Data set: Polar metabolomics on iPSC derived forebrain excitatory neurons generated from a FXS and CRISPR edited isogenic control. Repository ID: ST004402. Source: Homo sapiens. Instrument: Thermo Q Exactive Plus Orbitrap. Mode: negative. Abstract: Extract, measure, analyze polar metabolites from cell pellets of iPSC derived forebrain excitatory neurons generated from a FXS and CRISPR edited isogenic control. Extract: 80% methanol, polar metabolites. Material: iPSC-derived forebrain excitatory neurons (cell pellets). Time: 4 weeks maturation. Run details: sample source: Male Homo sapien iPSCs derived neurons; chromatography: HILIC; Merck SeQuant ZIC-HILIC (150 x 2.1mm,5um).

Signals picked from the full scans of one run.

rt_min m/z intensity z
12.71 110.024 2.3e5 -
12.71 445.942 3.9e4 -
12.71 444.943 3.9e4 -
12.71 364.027 3.2e4 -
12.71 342.044 2.0e5 1
12.71 419.988 7.7e4 1
12.71 284.041 4.7e4 1
12.73 216.051 7.6e4 -
12.73 440.022 6.5e4 -
12.73 265.057 5.6e4 -
12.73 462.004 5.0e4 -
12.73 119.043 3.8e4 -
12.73 113.023 3.7e4 -
12.73 187.098 3.6e4 -
12.73 128.071 3.1e4 -
12.74 447.942 5.2e4 1
12.76 123.901 1.0e5 -
12.76 125.899 4.3e4 -
12.78 178.883 3.3e4 -
12.78 133.013 3.2e4 -
12.81 139.006 3.9e4 -
12.83 241.084 1.0e5 -
12.83 190.061 1.0e5 -
12.83 242.105 9.3e4 -
12.83 232.084 9.0e4 -
12.83 230.104 8.9e4 -
12.83 172.070 7.2e4 -
12.83 220.084 5.4e4 -
12.83 221.068 5.3e4 -
12.83 168.077 5.1e4 -
12.83 139.014 4.7e4 -
12.83 158.126 4.3e4 -
12.83 151.075 4.3e4 -
12.83 225.078 3.3e4 -
12.83 313.186 3.2e4 -
12.83 137.071 3.2e4 -
12.83 136.039 3.1e4 -
12.85 115.050 5.5e4 -
12.85 146.101 4.9e4 -
12.90 117.020 1.4e5 -
